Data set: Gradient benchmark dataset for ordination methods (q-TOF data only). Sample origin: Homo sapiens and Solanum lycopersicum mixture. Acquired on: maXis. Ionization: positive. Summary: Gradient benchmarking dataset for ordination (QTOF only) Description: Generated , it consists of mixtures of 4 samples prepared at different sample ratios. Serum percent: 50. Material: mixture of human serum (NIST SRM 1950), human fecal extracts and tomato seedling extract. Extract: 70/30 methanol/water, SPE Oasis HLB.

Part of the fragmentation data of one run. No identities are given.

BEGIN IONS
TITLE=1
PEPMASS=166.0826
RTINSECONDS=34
91.0537 11
93.0678 12
102.0444 6
103.0532 100
104.0559 14
107.0465 6
118.0682 6
119.0697 7
120.0792 96
143.0763 6
END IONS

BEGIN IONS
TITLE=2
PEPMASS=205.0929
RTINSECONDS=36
115.0528 39
118.0638 100
130.0643 16
132.0801 21
142.0635 19
143.0711 44
144.0787 43
146.0588 48
159.0889 17
170.0596 22
END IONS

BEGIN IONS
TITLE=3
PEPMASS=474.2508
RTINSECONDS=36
123.0423 12
136.0766 3
155.0813 4
165.0523 6
222.1113 100
223.1158 16
224.1207 4
236.1307 10
293.1857 5
457.2418 7
END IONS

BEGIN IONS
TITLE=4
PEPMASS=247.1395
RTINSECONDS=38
115.0537 7
118.0634 77
142.0610 8
143.0728 19
144.0794 37
146.0584 100
147.0631 13
170.0597 24
188.0711 26
189.0706 8
END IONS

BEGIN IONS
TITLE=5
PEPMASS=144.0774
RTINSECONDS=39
103.0518 16
113.0291 12
115.0527 100
116.0601 24
117.0563 76
118.0598 7
118.0787 7
128.0502 28
142.0688 14
144.0810 83
END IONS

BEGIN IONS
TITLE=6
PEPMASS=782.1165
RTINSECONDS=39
144.0800 100
145.0841 10
161.1066 10
622.0289 21
END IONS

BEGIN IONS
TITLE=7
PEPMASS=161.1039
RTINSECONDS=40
91.0520 8
103.0531 4
115.0528 22
116.0563 5
117.0667 28
127.0524 9
143.0725 58
144.0789 100
145.0824 15
155.0596 9
END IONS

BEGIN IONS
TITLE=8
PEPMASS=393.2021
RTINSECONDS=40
139.0379 30
144.0873 33
184.1056 33
203.0177 37
222.1088 50
223.0601 100
333.1448 39
335.1702 49
336.1371 34
355.1908 29
END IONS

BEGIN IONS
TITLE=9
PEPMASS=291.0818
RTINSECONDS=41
123.0422 71
139.0372 100
140.0407 12
143.0471 11
147.0424 40
161.0573 20
162.0610 8
163.0382 9
189.0549 10
207.0668 17
END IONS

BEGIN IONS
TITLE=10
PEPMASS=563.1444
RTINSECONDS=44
107.0471 44
119.0480 32
123.0421 34
139.0379 57
147.0430 100
189.0539 42
231.0641 41
255.0652 48
273.0759 43
287.0540 67
END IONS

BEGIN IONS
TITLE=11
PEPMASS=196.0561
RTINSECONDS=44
80.0465 10
108.0428 64
110.0701 31
123.0431 24
136.0394 59
138.0655 100
139.0693 12
150.0571 13
154.0734 10
178.0457 21
END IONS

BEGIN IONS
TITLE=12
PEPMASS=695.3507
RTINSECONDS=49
123.0391 6
221.1271 6
222.1124 86
223.1132 7
293.1843 20
540.0190 6
622.0302 11
693.3267 7
693.3710 7
695.3604 100
END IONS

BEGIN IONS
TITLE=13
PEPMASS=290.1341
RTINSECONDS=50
100.0755 4
105.0317 37
119.0486 7
122.0947 14
123.0422 4
150.0894 17
168.1005 100
169.1027 8
272.1264 8
290.1356 17
END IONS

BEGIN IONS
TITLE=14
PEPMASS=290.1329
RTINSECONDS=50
91.0539 4
105.0320 35
119.0475 6
122.0961 6
124.1100 6
140.0686 3
150.0910 14
168.1006 100
169.1045 11
272.1264 5
END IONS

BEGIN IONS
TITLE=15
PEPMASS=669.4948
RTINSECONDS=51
152.0652 6
455.9928 7
501.9981 5
540.0029 13
602.0255 31
603.0302 6
622.0289 100
623.0262 24
END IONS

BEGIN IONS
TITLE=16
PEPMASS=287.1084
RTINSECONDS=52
105.0323 28
119.0491 10
135.0661 6
150.0899 29
168.1011 100
172.0862 25
173.1053 18
198.0644 9
216.0743 11
243.0870 20
END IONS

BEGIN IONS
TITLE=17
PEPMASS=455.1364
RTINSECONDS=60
107.0466 13
108.0475 5
123.0453 5
199.0744 100
200.0819 9
225.8863 4
239.0671 19
240.0754 5
243.0574 5
349.1000 7
END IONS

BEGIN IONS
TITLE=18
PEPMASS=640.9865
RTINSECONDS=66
150.0882 15
219.1490 13
222.1102 29
293.1849 21
582.0257 12
602.0242 100
603.0290 12
622.0287 13
637.9728 13
639.3298 19
END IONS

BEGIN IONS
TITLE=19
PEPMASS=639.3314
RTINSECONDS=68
219.1471 33
222.1119 40
291.1608 9
293.1810 19
393.9628 8
439.2711 13
561.9930 8
602.0190 100
603.0229 16
639.3405 36
END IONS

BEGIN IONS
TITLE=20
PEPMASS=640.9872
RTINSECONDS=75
219.1452 7
222.1098 6
393.9682 6
540.0145 9
542.0069 7
582.0130 15
602.0261 100
603.0248 13
622.0380 7
637.9671 9
END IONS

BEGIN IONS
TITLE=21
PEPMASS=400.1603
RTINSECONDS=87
113.9649 14
115.9580 50
133.9670 40
221.1066 100
222.1116 15
247.1194 14
247.9348 15
331.9554 11
339.2192 14
373.9611 15
END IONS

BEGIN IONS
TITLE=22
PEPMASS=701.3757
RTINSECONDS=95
115.9607 33
130.0988 27
602.0104 75
622.0214 87
644.0149 100
END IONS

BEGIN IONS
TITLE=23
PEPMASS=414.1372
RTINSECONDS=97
169.0359 5
172.0967 10
221.0274 5
221.1062 100
222.1106 30
229.0400 5
247.1192 16
366.1774 10
367.1833 5
414.1407 6
END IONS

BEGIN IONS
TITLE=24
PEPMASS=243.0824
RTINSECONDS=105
103.0508 8
145.0756 24
157.0641 11
170.0706 33
172.0856 94
173.0893 13
198.0656 100
199.0678 11
216.0765 58
217.0755 8
END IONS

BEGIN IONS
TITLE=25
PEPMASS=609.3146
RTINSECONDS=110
93.0411 5
207.1431 6
222.1121 100
223.1188 6
278.0850 6
293.1842 26
371.1922 19
427.2732 8
428.2751 6
429.2585 6
END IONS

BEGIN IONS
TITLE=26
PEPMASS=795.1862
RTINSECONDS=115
110.0702 33
155.0796 10
263.1393 100
264.1433 23
310.1392 19
311.1349 11
421.1813 17
464.2209 19
729.9294 15
792.3428 12
END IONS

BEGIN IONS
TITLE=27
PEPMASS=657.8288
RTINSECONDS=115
110.0672 23
129.0994 54
155.0823 38
213.0863 18
263.1385 100
264.1414 24
310.1370 21
312.1518 14
421.1790 17
602.0256 19
END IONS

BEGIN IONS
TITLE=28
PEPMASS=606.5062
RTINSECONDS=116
110.0683 41
155.0808 74
185.0954 49
213.0917 86
222.1130 48
227.1487 39
263.1385 100
287.1504 86
350.1366 56
421.1754 51
END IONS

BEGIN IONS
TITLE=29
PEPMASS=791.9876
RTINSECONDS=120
110.0701 56
155.0806 14
213.0868 13
263.1401 100
264.1411 15
310.1386 16
311.1389 12
443.2044 10
464.2110 13
729.9391 16
END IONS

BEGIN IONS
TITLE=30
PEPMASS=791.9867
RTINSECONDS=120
110.0698 32
155.0804 10
263.1384 100
264.1409 14
283.1406 10
310.1383 17
311.1371 12
350.1456 9
464.2146 9
527.7444 12
END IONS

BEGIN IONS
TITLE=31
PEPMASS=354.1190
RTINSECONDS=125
209.0273 4
210.0362 100
211.0385 18
212.0350 6
221.1061 37
222.1109 7
247.1236 8
253.0796 73
254.0832 13
279.0962 15
END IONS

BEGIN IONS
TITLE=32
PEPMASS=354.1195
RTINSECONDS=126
209.0279 5
210.0368 100
211.0377 16
221.1068 41
222.1124 9
247.1220 9
253.0783 65
254.0814 11
279.0942 17
280.0977 5
END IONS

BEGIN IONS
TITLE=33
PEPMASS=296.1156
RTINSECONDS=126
119.0838 5
146.0509 5
183.0303 10
209.0295 13
210.0366 100
211.0398 17
221.1083 16
222.1070 6
227.0636 13
253.0788 24
END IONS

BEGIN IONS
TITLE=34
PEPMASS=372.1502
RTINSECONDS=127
133.0749 3
148.0493 54
148.0866 14
149.0534 5
149.0919 2
176.0808 100
177.0854 9
247.9320 3
END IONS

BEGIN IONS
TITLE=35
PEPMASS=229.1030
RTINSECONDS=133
132.0824 9
157.0748 14
159.0899 40
160.0921 9
171.0765 23
175.0869 8
186.1015 100
187.1045 28
201.0869 8
201.1159 13
END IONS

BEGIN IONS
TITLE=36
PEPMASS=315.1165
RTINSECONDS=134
105.0681 26
107.0485 62
123.0427 68
133.0632 100
134.0663 12
145.0638 68
149.0596 59
161.0595 16
264.0765 12
279.1033 13
END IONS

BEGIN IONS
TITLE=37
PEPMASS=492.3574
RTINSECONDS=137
128.0691 15
129.0721 3
161.1340 2
299.2336 3
474.3560 100
475.3600 33
476.3619 5
END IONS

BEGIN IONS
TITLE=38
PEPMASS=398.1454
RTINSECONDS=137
172.0943 6
210.0363 17
221.1071 31
222.1086 4
247.1225 7
253.0784 100
254.0825 12
255.0770 5
279.0951 24
280.0978 5
END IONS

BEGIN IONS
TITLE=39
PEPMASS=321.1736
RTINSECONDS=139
108.0795 82
126.0899 12
136.0752 89
150.0903 100
151.0947 15
168.0983 42
178.0840 42
196.0961 26
233.1667 11
275.1824 9
END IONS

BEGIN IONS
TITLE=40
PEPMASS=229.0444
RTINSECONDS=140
128.0609 36
129.0675 15
131.0483 12
139.0518 15
155.0568 8
157.0638 100
158.0684 11
168.0558 7
184.0516 12
185.0586 31
END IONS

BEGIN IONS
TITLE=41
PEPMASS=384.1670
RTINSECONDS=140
158.1181 5
210.0358 20
221.1067 37
222.1108 4
247.1245 9
253.0793 100
254.0817 15
255.0824 7
279.0948 27
280.0971 7
END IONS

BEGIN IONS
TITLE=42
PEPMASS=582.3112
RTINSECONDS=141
89.0589 17
133.0842 100
144.0801 19
175.0940 19
177.1124 81
188.1020 25
221.1385 32
283.1732 19
579.3105 28
579.8148 37
END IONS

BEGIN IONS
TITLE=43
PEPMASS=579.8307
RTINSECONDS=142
89.0569 29
133.0846 61
144.0755 25
166.0888 19
177.1114 65
221.1412 21
255.2087 100
256.2149 22
560.3946 43
561.4008 31
END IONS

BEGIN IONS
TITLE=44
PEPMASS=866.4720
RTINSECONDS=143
253.1946 100
850.4960 66
END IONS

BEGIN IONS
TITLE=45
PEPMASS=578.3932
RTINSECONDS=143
133.0824 16
147.1176 20
161.1313 41
177.1116 18
253.2025 18
255.2105 100
256.2137 44
273.2191 25
560.3984 36
576.3974 37
END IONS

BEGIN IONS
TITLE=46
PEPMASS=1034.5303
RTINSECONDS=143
144.1323 40
145.0453 44
147.0435 50
173.0792 56
273.2225 37
416.3496 100
417.3461 52
622.0236 49
668.1481 43
857.9257 36
END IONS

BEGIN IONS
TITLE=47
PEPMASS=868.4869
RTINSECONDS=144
866.4890 100
END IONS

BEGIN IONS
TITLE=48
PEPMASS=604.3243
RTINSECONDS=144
133.0856 80
177.1108 59
221.1280 24
234.9857 27
337.2022 22
375.2019 27
398.3401 100
399.3444 39
445.7542 22
601.8239 23
END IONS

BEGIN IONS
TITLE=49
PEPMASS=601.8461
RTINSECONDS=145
89.0565 44
133.0858 100
177.1110 42
221.1372 26
287.9901 16
319.1918 25
337.2084 17
398.3424 75
399.3451 20
558.0109 20
END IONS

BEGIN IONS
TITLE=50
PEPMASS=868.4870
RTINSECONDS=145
866.4899 100
END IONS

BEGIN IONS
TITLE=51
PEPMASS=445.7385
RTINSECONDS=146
163.0266 6
207.0533 8
251.0794 10
273.2178 7
277.0953 11
398.3422 100
399.3418 26
400.3540 7
428.3152 10
430.3333 15
END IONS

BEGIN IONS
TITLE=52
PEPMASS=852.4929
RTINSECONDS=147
850.4940 100
END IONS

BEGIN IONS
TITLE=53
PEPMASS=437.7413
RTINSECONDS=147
133.0833 34
189.0458 25
207.0532 47
218.0981 30
233.0689 58
251.0811 61
277.0966 62
321.1189 24
398.3405 100
399.3470 31
END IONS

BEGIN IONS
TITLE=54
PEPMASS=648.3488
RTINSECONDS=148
133.0843 100
134.0863 18
144.0736 47
166.0874 33
177.1099 55
188.1017 22
221.1397 44
645.3527 54
645.8613 39
646.3615 27
END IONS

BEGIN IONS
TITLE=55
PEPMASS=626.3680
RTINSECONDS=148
89.0570 4
133.0845 11
177.1120 6
468.2520 8
541.0081 11
542.0099 4
559.0169 5
622.0291 5
623.0329 100
624.0342 32
END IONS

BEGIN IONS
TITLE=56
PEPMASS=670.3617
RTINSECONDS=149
89.0576 30
133.0838 100
144.0762 44
166.0894 23
177.1110 61
188.1022 25
221.1351 27
667.3680 51
667.8743 55
668.3682 33
END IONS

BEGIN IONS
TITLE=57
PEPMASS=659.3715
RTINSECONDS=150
89.0567 23
133.0841 100
134.0857 12
144.0765 16
177.1104 79
178.1169 11
221.1380 30
283.1700 14
331.1773 8
602.0250 9
END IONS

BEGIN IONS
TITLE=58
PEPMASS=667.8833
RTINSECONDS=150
89.0591 13
133.0842 100
144.0754 14
166.0896 10
177.1100 49
188.1032 22
221.1376 23
283.1737 9
287.1509 10
622.0245 22
END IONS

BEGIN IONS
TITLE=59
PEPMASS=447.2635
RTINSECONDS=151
87.0423 14
89.0583 52
128.0683 11
133.0845 89
134.0848 11
177.1126 24
251.0753 10
273.2218 11
430.3299 100
431.3353 26
END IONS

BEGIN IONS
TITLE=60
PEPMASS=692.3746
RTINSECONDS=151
89.0571 22
133.0848 100
144.0748 47
166.0899 45
177.1110 76
188.1033 36
221.1384 33
689.3771 68
689.8823 63
690.3826 60
END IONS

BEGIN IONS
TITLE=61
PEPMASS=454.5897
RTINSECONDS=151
87.0434 17
89.0593 40
107.0487 19
133.0847 100
177.1093 56
199.0726 23
221.1391 15
349.1790 29
393.2081 15
437.2367 36
END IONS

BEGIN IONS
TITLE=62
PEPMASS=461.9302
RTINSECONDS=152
87.0419 11
89.0589 42
124.0798 9
133.0844 100
177.1103 34
203.0702 24
207.0554 9
221.1390 10
251.0806 12
288.1561 16
END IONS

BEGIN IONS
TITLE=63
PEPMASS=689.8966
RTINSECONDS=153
89.0575 21
102.0675 9
133.0845 100
144.0779 8
146.0908 7
177.1117 53
188.1047 7
221.1376 13
540.0084 7
602.0186 8
END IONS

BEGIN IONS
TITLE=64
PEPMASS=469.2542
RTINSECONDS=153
89.0576 37
102.0663 16
133.0851 100
134.0868 15
177.1112 55
221.1400 13
233.0706 16
349.1830 27
393.2109 21
437.2381 26
END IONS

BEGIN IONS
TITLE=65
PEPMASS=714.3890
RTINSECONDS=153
133.0848 23
144.0757 8
166.0888 7
177.1116 20
179.0675 9
207.0643 25
251.0907 100
252.0948 13
711.3965 7
712.2917 7
END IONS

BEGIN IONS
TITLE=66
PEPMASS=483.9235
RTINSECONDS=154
89.0583 33
102.0657 25
133.0849 100
177.1111 66
221.1381 21
277.0967 24
393.2096 22
437.2334 30
481.2619 22
482.2644 21
END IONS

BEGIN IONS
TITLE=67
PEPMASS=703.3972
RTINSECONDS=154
89.0585 26
117.0872 15
133.0846 100
134.0900 10
175.0950 16
177.1114 84
221.1397 38
265.1647 10
283.1801 16
567.3047 12
END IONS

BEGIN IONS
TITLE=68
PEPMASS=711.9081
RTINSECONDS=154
89.0569 18
102.0666 11
133.0844 98
134.0882 8
144.0767 10
177.1121 48
207.0634 24
221.1396 13
251.0901 100
252.0931 12
END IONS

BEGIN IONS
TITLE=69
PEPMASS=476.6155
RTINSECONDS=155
87.0423 11
89.0572 36
102.0658 8
124.0798 8
133.0846 100
159.0996 9
177.1115 40
221.1418 7
251.0825 5
283.1756 6
END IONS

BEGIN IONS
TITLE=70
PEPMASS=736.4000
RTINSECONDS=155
89.0571 18
124.0768 11
133.0846 100
144.0753 21
155.0995 12
166.0901 18
177.1114 64
188.1022 12
221.1346 20
733.4110 25
END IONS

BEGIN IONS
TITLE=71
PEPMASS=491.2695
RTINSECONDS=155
87.0420 8
89.0579 47
102.0662 23
133.0843 100
134.0867 8
177.1109 56
207.0542 7
221.1383 14
233.0706 7
481.2621 6
END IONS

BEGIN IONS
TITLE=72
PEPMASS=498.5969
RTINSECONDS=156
89.0582 38
124.0792 14
133.0844 100
144.0744 12
177.1104 63
221.1380 20
349.1847 19
393.2087 25
437.2357 23
481.2636 22
END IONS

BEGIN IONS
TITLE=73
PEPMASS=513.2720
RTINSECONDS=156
89.0583 26
133.0851 100
144.0771 32
177.1115 83
207.0522 38
233.0680 36
251.0796 42
277.0952 31
511.2735 81
511.6099 70
END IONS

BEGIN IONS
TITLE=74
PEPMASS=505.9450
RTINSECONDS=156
89.0578 20
102.0666 9
133.0846 100
134.0868 5
144.0779 9
152.0591 8
177.1121 47
221.1395 14
251.0791 8
277.0969 9
END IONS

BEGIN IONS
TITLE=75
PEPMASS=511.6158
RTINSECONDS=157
89.0584 21
102.0655 22
133.0852 100
177.1120 67
221.1374 14
349.1844 14
393.2104 18
437.2350 18
481.2618 21
511.6114 14
END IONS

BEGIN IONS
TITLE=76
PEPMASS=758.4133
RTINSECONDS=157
89.0572 25
131.0696 9
133.0840 100
134.0873 9
144.0783 11
146.0925 10
166.0904 10
177.1115 49
178.1142 9
221.1371 20
END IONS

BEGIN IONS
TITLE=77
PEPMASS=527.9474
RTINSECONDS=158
89.0585 33
133.0842 100
144.0765 41
177.1111 66
221.1384 18
251.0799 24
277.0948 22
525.2870 20
525.9518 86
526.2856 94
END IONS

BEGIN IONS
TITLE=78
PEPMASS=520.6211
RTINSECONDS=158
89.0583 24
102.0655 13
124.0778 9
133.0844 100
134.0878 7
144.0766 12
177.1118 64
221.1389 15
283.1743 8
481.2606 8
END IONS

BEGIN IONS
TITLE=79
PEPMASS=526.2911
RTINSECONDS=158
89.0579 34
102.0655 19
133.0846 100
144.0761 18
177.1117 71
221.1377 21
349.1822 14
393.2086 14
437.2368 18
526.2869 20
END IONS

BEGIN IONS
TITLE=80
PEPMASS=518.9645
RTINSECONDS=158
87.0420 9
89.0580 35
102.0668 11
131.0688 7
133.0847 100
134.0888 7
177.1109 46
178.1158 6
221.1368 8
283.1729 5
END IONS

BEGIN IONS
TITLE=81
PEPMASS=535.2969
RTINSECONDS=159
89.0581 32
102.0663 12
124.0794 11
133.0848 100
144.0756 14
166.0889 11
174.0728 14
177.1114 68
188.1025 9
221.1370 21
END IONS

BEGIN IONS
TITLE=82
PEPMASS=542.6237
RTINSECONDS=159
89.0584 25
102.0661 27
133.0844 100
144.0764 23
166.0884 21
177.1113 79
221.1380 19
525.2891 19
540.6276 43
540.9625 46
END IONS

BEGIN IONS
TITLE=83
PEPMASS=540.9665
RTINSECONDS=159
89.0581 22
102.0661 18
133.0846 100
144.0767 20
177.1112 56
221.1386 20
393.2095 14
481.2602 15
525.2874 15
540.9621 17
END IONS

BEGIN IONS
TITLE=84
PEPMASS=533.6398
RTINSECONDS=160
89.0581 37
102.0664 22
124.0798 9
131.0682 9
133.0845 100
177.1118 49
188.0731 9
221.1371 11
302.9870 25
348.9762 13
END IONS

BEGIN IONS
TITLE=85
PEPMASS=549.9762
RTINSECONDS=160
89.0576 33
102.0661 16
133.0843 100
134.0885 7
144.0765 18
152.0591 7
166.0894 10
174.0714 8
177.1111 60
221.1366 15
END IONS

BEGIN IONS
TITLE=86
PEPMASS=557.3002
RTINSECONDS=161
89.0579 30
102.0662 21
124.0795 19
133.0842 100
144.0762 26
177.1115 66
221.1374 20
555.3010 23
555.6394 31
557.3079 92
END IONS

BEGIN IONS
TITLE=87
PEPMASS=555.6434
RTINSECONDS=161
89.0582 27
102.0655 16
124.0798 14
133.0846 100
144.0755 17
177.1113 52
221.1392 18
437.2370 13
481.2633 14
555.6372 13
END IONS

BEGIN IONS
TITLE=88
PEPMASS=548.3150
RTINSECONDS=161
87.0413 7
89.0577 35
102.0660 24
113.0573 6
117.0899 8
124.0785 6
133.0843 100
177.1113 45
221.1395 14
239.1476 6
END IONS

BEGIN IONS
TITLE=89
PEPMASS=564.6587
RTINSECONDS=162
87.0427 9
89.0576 32
102.0653 20
124.0800 14
133.0849 100
144.0758 11
146.0930 7
166.0894 7
177.1115 55
221.1383 11
END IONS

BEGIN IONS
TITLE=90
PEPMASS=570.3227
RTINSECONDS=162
89.0581 23
102.0664 15
124.0795 18
133.0845 100
144.0758 23
146.0942 18
177.1113 66
221.1393 19
437.2352 16
570.3147 27
END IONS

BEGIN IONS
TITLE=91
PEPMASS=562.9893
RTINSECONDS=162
87.0435 7
89.0580 31
102.0659 14
117.0895 8
124.0777 7
131.0686 7
133.0845 100
144.0748 6
177.1115 38
221.1362 9
END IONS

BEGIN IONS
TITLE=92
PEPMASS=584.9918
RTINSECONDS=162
89.0572 17
102.0673 12
133.0845 100
144.0766 45
166.0889 29
177.1114 69
188.1020 29
210.1154 15
221.1389 25
584.9891 66
END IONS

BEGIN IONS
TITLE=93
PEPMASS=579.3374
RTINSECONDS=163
89.0586 33
102.0662 15
113.0568 7
124.0793 8
133.0845 100
134.0877 9
144.0758 13
146.0914 8
177.1115 52
221.1386 8
END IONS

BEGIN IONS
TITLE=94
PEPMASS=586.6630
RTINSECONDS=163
89.0577 22
102.0654 18
124.0798 21
133.0847 100
144.0777 16
166.0899 14
177.1116 71
221.1392 21
584.9879 14
586.6584 49
END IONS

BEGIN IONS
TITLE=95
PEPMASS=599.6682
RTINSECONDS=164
89.0578 15
102.0672 16
133.0842 100
144.0764 44
166.0891 37
177.1108 79
188.1027 46
210.1148 15
221.1391 22
599.6642 58
END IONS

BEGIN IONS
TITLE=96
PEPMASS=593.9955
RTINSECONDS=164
89.0575 23
102.0658 19
124.0802 14
133.0847 100
144.0753 17
166.0887 9
175.0954 9
177.1110 63
188.1040 9
221.1380 18
END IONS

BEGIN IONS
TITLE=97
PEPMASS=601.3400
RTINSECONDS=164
89.0585 32
102.0662 19
133.0847 100
144.0762 18
166.0889 17
177.1113 65
188.1004 16
221.1385 26
393.2076 11
601.3353 41
END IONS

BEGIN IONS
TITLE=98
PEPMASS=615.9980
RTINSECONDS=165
89.0579 20
133.0845 100
144.0764 35
166.0885 28
177.1112 65
188.1018 25
210.1168 19
221.1370 22
614.0046 35
614.3395 30
END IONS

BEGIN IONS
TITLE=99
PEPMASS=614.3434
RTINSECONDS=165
89.0581 20
102.0669 10
133.0847 100
144.0761 27
146.0919 15
166.0876 20
177.1112 66
188.1022 16
221.1371 21
614.3419 26
END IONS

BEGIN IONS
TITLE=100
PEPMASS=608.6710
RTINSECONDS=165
87.0432 10
89.0582 30
102.0665 17
124.0786 9
133.0840 100
144.0773 8
175.0960 9
177.1111 64
188.1016 11
221.1363 15
END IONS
